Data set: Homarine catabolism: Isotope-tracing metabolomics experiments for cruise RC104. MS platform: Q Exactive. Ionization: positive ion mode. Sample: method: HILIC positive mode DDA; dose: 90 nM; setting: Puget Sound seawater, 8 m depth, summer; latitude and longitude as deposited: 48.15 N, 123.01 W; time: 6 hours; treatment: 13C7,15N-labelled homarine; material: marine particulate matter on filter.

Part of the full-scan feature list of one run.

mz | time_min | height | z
237.0007 | 14.26 | 2.4e4 | -
305.9355 | 14.26 | 1.1e4 | -
211.9517 | 14.26 | 1.1e4 | -
254.9654 | 14.26 | 1.0e4 | -
245.9683 | 14.26 | 9.5e3 | -
245.9272 | 14.26 | 7.4e3 | -
156.9825 | 14.28 | 1.8e4 | -
118.0351 | 14.28 | 1.6e4 | -
159.0076 | 14.28 | 1.0e4 | -
269.9737 | 14.28 | 8.7e3 | -
144.0516 | 14.28 | 7.2e3 | -
305.9562 | 14.28 | 7.0e3 | -
88.0887 | 14.28 | 6.5e3 | -
160.0227 | 14.31 | 7.5e3 | -
151.0351 | 14.31 | 6.1e3 | -
260.9118 | 14.33 | 2.0e4 | -
106.0527 | 14.33 | 8.7e3 | -
130.9328 | 14.36 | 2.7e4 | -
102.0222 | 14.36 | 1.5e4 | -
117.1024 | 14.36 | 6.3e3 | -
168.0436 | 14.38 | 3.5e4 | -
198.0107 | 14.38 | 1.7e4 | -
95.0188 | 14.41 | 6.7e3 | -
83.0860 | 14.41 | 6.6e3 | -
298.9469 | 14.43 | 3.7e4 | -
223.9448 | 14.43 | 3.1e4 | -
282.9693 | 14.43 | 2.7e4 | -
239.9223 | 14.43 | 1.9e4 | -
240.9563 | 14.46 | 5.0e4 | -
142.9385 | 14.46 | 4.8e4 | -
322.9460 | 14.46 | 3.5e4 | -
299.9808 | 14.46 | 3.5e4 | -
258.9544 | 14.46 | 2.2e4 | -
348.9669 | 14.46 | 2.2e4 | -
384.9339 | 14.46 | 2.0e4 | -
284.0033 | 14.46 | 2.0e4 | -
281.9197 | 14.46 | 1.7e4 | -
303.9019 | 14.46 | 1.6e4 | -
183.9650 | 14.46 | 1.0e4 | -
285.1998 | 14.46 | 6.4e3 | -
